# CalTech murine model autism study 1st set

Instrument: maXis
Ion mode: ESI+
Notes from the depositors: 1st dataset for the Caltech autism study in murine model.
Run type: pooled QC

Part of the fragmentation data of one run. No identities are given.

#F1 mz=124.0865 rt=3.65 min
113.969 ... 98
124.086 ... 100

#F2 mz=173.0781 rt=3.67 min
131.928 ... 17
148.877 ... 5
149.939 ... 11
149.962 ... 11
150.014 ... 30
150.965 ... 11
157.089 ... 17
168.974 ... 8
173.077 ... 100

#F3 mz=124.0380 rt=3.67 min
84.962 ... 79
116.074 ... 100

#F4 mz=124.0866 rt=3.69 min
84.961 ... 21
124.089 ... 100

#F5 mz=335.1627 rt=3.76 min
177.163 ... 6
186.022 ... 8
190.000 ... 7
193.982 ... 5
197.150 ... 4
202.034 ... 9
204.080 ... 5
220.025 ... 6
224.110 ... 5
259.972 ... 7
286.858 ... 4
291.962 ... 6
293.899 ... 5
310.911 ... 4
311.183 ... 5
317.203 ... 5
333.186 ... 12
335.161 ... 100

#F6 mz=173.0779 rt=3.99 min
112.086 ... 10
125.963 ... 4
130.934 ... 7
131.927 ... 12
131.946 ... 12
141.132 ... 13
149.914 ... 8
149.938 ... 17
151.936 ... 6
155.107 ... 11
155.974 ... 26
165.977 ... 9
167.952 ... 14
170.203 ... 5
173.079 ... 100

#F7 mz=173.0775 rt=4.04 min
87.046 ... 7
109.101 ... 10
131.929 ... 13
132.985 ... 9
133.932 ... 6
149.933 ... 6
150.018 ... 8
150.942 ... 9
155.958 ... 6
155.975 ... 7
157.997 ... 8
160.053 ... 5
167.954 ... 7
173.078 ... 100

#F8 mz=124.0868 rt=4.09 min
81.053 ... 19
124.086 ... 100

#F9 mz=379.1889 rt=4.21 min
93.072 ... 15
135.004 ... 10
177.136 ... 18
183.115 ... 10
185.132 ... 9
240.024 ... 15
240.098 ... 12
255.891 ... 13
298.250 ... 12
298.999 ... 13
305.940 ... 15
312.193 ... 14
314.217 ... 15
315.814 ... 13
321.164 ... 9
330.878 ... 9
347.083 ... 16
379.188 ... 100

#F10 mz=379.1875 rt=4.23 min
89.056 ... 11
175.118 ... 7
227.093 ... 6
227.976 ... 10
246.015 ... 10
261.866 ... 6
292.905 ... 10
293.087 ... 7
314.951 ... 8
319.101 ... 9
321.145 ... 7
323.873 ... 7
324.988 ... 6
337.066 ... 8
337.937 ... 6
358.846 ... 7
371.057 ... 7
379.188 ... 100

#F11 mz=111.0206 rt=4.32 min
87.005 ... 45
88.003 ... 100
96.005 ... 30
97.013 ... 67
98.004 ... 25
99.014 ... 63
100.013 ... 36
105.016 ... 41
106.015 ... 48
107.016 ... 30

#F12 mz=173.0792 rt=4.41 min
83.021 ... 9
128.033 ... 6
131.927 ... 8
133.923 ... 7
148.974 ... 5
150.015 ... 11
153.957 ... 9
159.956 ... 7
173.078 ... 100

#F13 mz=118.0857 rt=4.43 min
113.022 ... 6
118.086 ... 100

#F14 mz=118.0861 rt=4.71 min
115.045 ... 6
118.085 ... 100

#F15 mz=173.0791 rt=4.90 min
102.949 ... 8
119.950 ... 7
121.064 ... 6
133.929 ... 12
137.961 ... 9
140.951 ... 10
149.940 ... 27
150.018 ... 29
150.050 ... 13
154.967 ... 9
155.967 ... 12
167.971 ... 10
173.075 ... 100

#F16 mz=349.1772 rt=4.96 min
118.964 ... 9
134.959 ... 9
135.920 ... 6
136.062 ... 6
137.045 ... 8
152.055 ... 7
166.122 ... 10
177.033 ... 7
219.057 ... 10
234.237 ... 6
264.942 ... 6
267.029 ... 6
276.947 ... 8
277.095 ... 11
294.925 ... 7
306.989 ... 8
319.920 ... 7
349.176 ... 100

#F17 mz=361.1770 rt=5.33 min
111.081 ... 9
166.908 ... 7
230.948 ... 9
243.258 ... 11
271.802 ... 8
276.914 ... 7
280.986 ... 7
292.035 ... 8
301.136 ... 6
317.143 ... 10
318.843 ... 9
320.885 ... 9
330.147 ... 11
336.887 ... 8
337.861 ... 9
341.304 ... 7
348.143 ... 12
361.177 ... 100

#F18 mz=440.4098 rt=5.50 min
118.000 ... 6
137.056 ... 4
283.261 ... 10
284.266 ... 4
300.283 ... 7
315.959 ... 4
326.197 ... 4
327.163 ... 4
337.208 ... 3
338.991 ... 4
340.323 ... 42
341.328 ... 7
342.321 ... 5
343.005 ... 3
362.878 ... 5
413.976 ... 4
417.926 ... 4
440.412 ... 100

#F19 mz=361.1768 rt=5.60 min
124.090 ... 17
125.989 ... 9
152.060 ... 14
163.072 ... 13
198.004 ... 11
200.068 ... 13
217.020 ... 8
242.198 ... 12
278.133 ... 9
289.812 ... 9
300.160 ... 12
304.926 ... 9
321.927 ... 15
329.830 ... 8
353.862 ... 11
355.869 ... 8
359.364 ... 10
361.178 ... 100

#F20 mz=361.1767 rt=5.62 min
104.942 ... 5
116.049 ... 6
139.891 ... 7
168.962 ... 5
191.009 ... 5
199.070 ... 10
235.895 ... 6
274.218 ... 17
310.935 ... 7
318.159 ... 6
318.957 ... 6
321.044 ... 7
324.754 ... 7
324.863 ... 5
329.154 ... 6
332.950 ... 7
342.255 ... 9
361.176 ... 100

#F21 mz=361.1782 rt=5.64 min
131.929 ... 13
149.943 ... 10
151.038 ... 13
163.077 ... 11
174.903 ... 10
184.056 ... 10
207.040 ... 11
227.172 ... 15
228.978 ... 10
232.056 ... 11
262.050 ... 14
300.174 ... 6
303.036 ... 19
318.818 ... 7
328.400 ... 10
337.180 ... 8
357.387 ... 11
361.177 ... 100

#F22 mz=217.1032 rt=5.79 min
97.104 ... 9
132.951 ... 6
133.928 ... 7
135.929 ... 8
151.940 ... 6
153.935 ... 8
156.967 ... 5
163.027 ... 6
171.987 ... 6
176.955 ... 4
192.909 ... 7
193.966 ... 4
194.048 ... 7
196.892 ... 3
217.104 ... 100

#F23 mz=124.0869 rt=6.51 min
80.051 ... 34
90.942 ... 19
115.965 ... 10
116.971 ... 20
124.090 ... 100

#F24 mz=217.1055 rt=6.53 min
150.959 ... 8
151.943 ... 24
152.023 ... 7
155.086 ... 7
172.079 ... 8
174.952 ... 9
174.961 ... 11
175.104 ... 11
176.954 ... 7
177.022 ... 5
192.975 ... 15
193.010 ... 13
205.050 ... 5
209.990 ... 8
217.103 ... 100

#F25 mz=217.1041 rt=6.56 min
133.965 ... 4
155.968 ... 8
174.953 ... 10
177.988 ... 6
178.911 ... 9
194.042 ... 12
194.970 ... 13
209.976 ... 5
210.919 ... 8
217.102 ... 100

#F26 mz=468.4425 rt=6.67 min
162.905 ... 5
184.034 ... 5
240.079 ... 6
247.233 ... 5
262.984 ... 6
311.296 ... 18
315.174 ... 6
324.764 ... 6
328.317 ... 15
329.324 ... 5
335.010 ... 5
337.120 ... 5
368.357 ... 32
369.358 ... 9
397.038 ... 6
421.269 ... 7
465.996 ... 6
468.443 ... 100

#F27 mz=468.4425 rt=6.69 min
115.051 ... 11
195.005 ... 12
202.946 ... 12
262.090 ... 12
307.806 ... 13
311.294 ... 27
312.208 ... 25
321.746 ... 12
328.333 ... 21
352.799 ... 11
357.093 ... 12
368.347 ... 98
372.810 ... 11
379.771 ... 13
395.755 ... 14
437.068 ... 15
466.261 ... 14
468.444 ... 100

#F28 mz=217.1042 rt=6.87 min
136.926 ... 7
151.913 ... 7
153.937 ... 10
176.047 ... 12
176.953 ... 5
192.918 ... 8
210.928 ... 12
217.103 ... 100

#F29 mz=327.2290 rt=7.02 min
95.088 ... 14
152.063 ... 10
228.894 ... 7
230.861 ... 14
233.893 ... 11
238.880 ... 7
243.876 ... 11
252.924 ... 14
261.901 ... 14
263.887 ... 9
284.910 ... 13
287.191 ... 9
294.015 ... 7
298.931 ... 7
303.292 ... 9
325.211 ... 8
325.274 ... 49
327.232 ... 100

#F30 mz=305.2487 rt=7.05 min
93.069 ... 10
95.084 ... 11
117.069 ... 9
119.085 ... 8
135.119 ... 10
148.118 ... 8
152.056 ... 10
154.102 ... 11
155.940 ... 12
161.135 ... 12
175.109 ... 16
177.064 ... 9
177.165 ... 17
202.905 ... 14
223.172 ... 10
249.177 ... 9
287.238 ... 12
305.250 ... 100

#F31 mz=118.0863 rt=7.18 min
76.933 ... 5
118.087 ... 100

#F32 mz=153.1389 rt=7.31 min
83.951 ... 9
90.064 ... 10
97.991 ... 8
153.138 ... 100

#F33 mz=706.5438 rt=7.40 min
86.099 ... 5
89.062 ... 4
124.997 ... 6
177.112 ... 3
184.048 ... 4
184.074 ... 100
185.075 ... 9
190.117 ... 3
199.124 ... 4
204.086 ... 3
264.275 ... 4
285.239 ... 3
330.242 ... 3
491.971 ... 3
655.088 ... 4
667.421 ... 4
704.516 ... 5
706.537 ... 64

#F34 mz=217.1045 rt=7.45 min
118.976 ... 4
133.915 ... 5
152.930 ... 7
172.109 ... 7
174.960 ... 5
192.908 ... 5
204.120 ... 10
205.097 ... 7
205.153 ... 7
217.104 ... 100

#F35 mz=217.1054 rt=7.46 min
126.989 ... 8
134.888 ... 12
135.966 ... 10
151.941 ... 18
153.933 ... 5
156.974 ... 10
158.994 ... 5
171.951 ... 11
176.984 ... 7
214.942 ... 10
217.105 ... 100

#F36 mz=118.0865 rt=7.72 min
76.932 ... 5
118.086 ... 100

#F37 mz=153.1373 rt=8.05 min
110.087 ... 8
133.932 ... 8
135.921 ... 8
153.138 ... 100

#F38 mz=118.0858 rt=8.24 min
76.932 ... 5
118.086 ... 100

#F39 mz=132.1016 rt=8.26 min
86.098 ... 67
97.011 ... 11
98.008 ... 13
99.020 ... 10
110.015 ... 6
111.022 ... 18
128.969 ... 7
132.103 ... 100

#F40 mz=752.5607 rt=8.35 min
107.081 ... 10
123.122 ... 12
184.073 ... 64
197.043 ... 9
200.155 ... 11
314.073 ... 10
361.266 ... 36
386.284 ... 9
389.300 ... 34
392.286 ... 20
392.313 ... 12
439.536 ... 9
461.405 ... 21
578.520 ... 11
604.819 ... 14
611.526 ... 24
640.894 ... 10
752.567 ... 100

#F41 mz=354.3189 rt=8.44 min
77.005 ... 21
117.075 ... 13
123.118 ... 19
137.134 ... 11
143.087 ... 13
147.085 ... 11
157.999 ... 15
159.048 ... 19
175.110 ... 8
191.177 ... 14
207.213 ... 8
234.927 ... 15
260.808 ... 10
331.184 ... 10
331.304 ... 100
332.304 ... 32
349.309 ... 9
354.316 ... 71

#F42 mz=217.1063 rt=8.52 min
119.956 ... 9
133.927 ... 6
151.942 ... 9
153.941 ... 5
158.071 ... 7
169.949 ... 6
171.948 ... 9
172.079 ... 9
212.992 ... 10
217.104 ... 100

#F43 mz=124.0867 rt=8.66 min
78.027 ... 7
124.087 ... 100

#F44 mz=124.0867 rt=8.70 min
74.937 ... 6
116.960 ... 7
124.088 ... 100

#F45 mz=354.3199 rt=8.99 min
79.025 ... 11
80.948 ... 9
121.070 ... 8
131.088 ... 14
135.084 ... 8
159.120 ... 11
183.987 ... 8
221.906 ... 7
293.216 ... 7
295.274 ... 7
296.270 ... 8
311.892 ... 9
313.292 ... 25
330.176 ... 7
331.304 ... 46
332.303 ... 13
351.827 ... 8
354.322 ... 100

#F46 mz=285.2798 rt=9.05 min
97.101 ... 15
103.076 ... 8
111.081 ... 10
121.099 ... 10
128.963 ... 8
140.065 ... 11
143.085 ... 16
153.134 ... 12
185.079 ... 12
195.172 ... 12
229.218 ... 10
229.945 ... 8
230.874 ... 9
252.906 ... 8
261.893 ... 11
266.101 ... 8
279.911 ... 8
285.282 ... 100

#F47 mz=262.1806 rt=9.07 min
112.017 ... 19
149.067 ... 10
165.117 ... 17
191.071 ... 23
221.178 ... 18
256.893 ... 23
260.161 ... 19
262.181 ... 100

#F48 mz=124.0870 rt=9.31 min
105.953 ... 4
124.087 ... 100

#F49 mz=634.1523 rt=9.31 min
99.079 ... 8
177.113 ... 7
208.035 ... 7
223.068 ... 9
225.067 ... 7
282.052 ... 9
286.010 ... 11
356.068 ... 22
359.056 ... 8
372.123 ... 10
373.091 ... 13
374.094 ... 26
393.080 ... 8
419.891 ... 7
552.342 ... 7
589.762 ... 8
631.394 ... 11
634.147 ... 100

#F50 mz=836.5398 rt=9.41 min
119.085 ... 5
121.097 ... 4
124.998 ... 5
135.085 ... 3
184.072 ... 42
267.268 ... 5
283.998 ... 4
341.308 ... 8
342.305 ... 4
385.270 ... 6
649.526 ... 5
651.447 ... 5
651.534 ... 100
652.543 ... 49
653.549 ... 28
654.550 ... 6
834.610 ... 14
836.548 ... 50

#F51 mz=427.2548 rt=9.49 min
165.985 ... 7
179.002 ... 10
180.994 ... 8
196.976 ... 23
197.014 ... 26
210.991 ... 7
213.008 ... 18
214.984 ... 21
215.992 ... 13
229.002 ... 13
247.016 ... 9
281.066 ... 18
287.953 ... 7
298.958 ... 8
299.069 ... 7
407.763 ... 9
425.221 ... 12
427.250 ... 100

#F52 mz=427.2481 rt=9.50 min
80.947 ... 10
179.000 ... 22
180.979 ... 16
194.998 ... 11
196.988 ... 13
197.018 ... 18
197.973 ... 11
198.988 ... 24
199.016 ... 11
199.996 ... 10
214.984 ... 16
229.001 ... 17
248.021 ... 10
265.075 ... 22
337.070 ... 11
345.741 ... 14
425.276 ... 10
427.251 ... 100

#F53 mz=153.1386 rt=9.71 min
152.115 ... 17
153.079 ... 12
153.100 ... 15
153.139 ... 100

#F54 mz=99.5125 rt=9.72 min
88.063 ... 34
97.010 ... 80
98.011 ... 100

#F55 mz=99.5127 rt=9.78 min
78.998 ... 60
88.001 ... 100
97.014 ... 74
97.026 ... 79
97.994 ... 76

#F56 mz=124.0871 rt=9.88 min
115.964 ... 3
124.087 ... 100

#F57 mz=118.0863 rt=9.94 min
97.010 ... 6
118.086 ... 100

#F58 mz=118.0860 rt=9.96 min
115.058 ... 12
118.085 ... 100

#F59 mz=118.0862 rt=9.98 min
94.943 ... 5
118.086 ... 100

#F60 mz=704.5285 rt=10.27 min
86.098 ... 2
184.074 ... 100
185.078 ... 8
186.080 ... 4
311.257 ... 3
313.275 ... 14
314.276 ... 6
339.293 ... 5
364.256 ... 4
390.264 ... 2
462.282 ... 3
561.521 ... 7
562.521 ... 3
563.537 ... 6
702.544 ... 16
702.927 ... 2
704.522 ... 38

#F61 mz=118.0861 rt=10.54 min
102.956 ... 7
118.085 ... 100

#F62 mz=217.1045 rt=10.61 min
131.992 ... 5
136.050 ... 8
151.939 ... 6
158.083 ... 13
207.891 ... 6
217.106 ... 100

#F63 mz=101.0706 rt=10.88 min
99.006 ... 4
101.071 ... 100

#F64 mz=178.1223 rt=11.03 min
119.052 ... 23
135.922 ... 5
160.109 ... 6
178.124 ... 100

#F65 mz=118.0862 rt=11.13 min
76.933 ... 11
118.085 ... 100

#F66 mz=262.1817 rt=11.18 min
123.068 ... 10
139.033 ... 4
164.093 ... 3
164.113 ... 7
176.089 ... 7
179.090 ... 7
206.121 ... 5
219.856 ... 6
226.055 ... 4
237.991 ... 5
244.171 ... 7
253.979 ... 6
262.182 ... 100

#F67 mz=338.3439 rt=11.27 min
82.942 ... 39
86.062 ... 34
111.081 ... 43
163.146 ... 34
164.913 ... 36
170.151 ... 34
177.164 ... 36
180.138 ... 44
181.156 ... 51
211.026 ... 57
213.111 ... 31
223.092 ... 46
263.238 ... 33
293.163 ... 31
319.935 ... 18
321.327 ... 44
336.195 ... 100

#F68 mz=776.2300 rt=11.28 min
87.044 ... 16
146.982 ... 18
184.073 ... 26
223.063 ... 37
225.044 ... 43
281.049 ... 15
285.007 ... 38
297.080 ... 37
299.062 ... 68
355.074 ... 78
356.077 ... 24
359.028 ... 42
371.101 ... 100
372.095 ... 32
429.087 ... 50
445.121 ... 32
503.105 ... 18
776.227 ... 23

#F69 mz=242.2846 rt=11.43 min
82.944 ... 3
90.978 ... 7
134.070 ... 8
144.095 ... 8
159.082 ... 7
175.124 ... 7
188.119 ... 7
204.139 ... 7
214.141 ... 9
221.008 ... 6
226.211 ... 6
242.286 ... 100

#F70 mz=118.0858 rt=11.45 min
75.056 ... 8
76.931 ... 6
98.949 ... 9
112.953 ... 10
113.010 ... 13
118.084 ... 100

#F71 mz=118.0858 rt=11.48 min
116.968 ... 14
117.956 ... 10
117.972 ... 14
118.086 ... 100
118.126 ... 15

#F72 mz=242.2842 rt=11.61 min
85.101 ... 20
99.109 ... 16
133.971 ... 6
138.086 ... 12
158.963 ... 8
161.972 ... 8
175.100 ... 9
179.979 ... 10
181.125 ... 14
184.206 ... 8
192.077 ... 7
242.287 ... 100

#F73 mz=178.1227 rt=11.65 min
119.049 ... 26
132.066 ... 8
135.929 ... 7
136.087 ... 8
153.941 ... 12
160.113 ... 11
161.112 ... 12
178.124 ... 100

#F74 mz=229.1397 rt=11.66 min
95.086 ... 7
117.957 ... 7
119.959 ... 8
123.121 ... 7
130.973 ... 6
144.080 ... 5
145.956 ... 7
148.087 ... 5
155.105 ... 6
175.143 ... 6
184.863 ... 6
186.980 ... 10
189.111 ... 3
201.107 ... 4
201.189 ... 3
201.844 ... 3
205.992 ... 4
229.142 ... 100
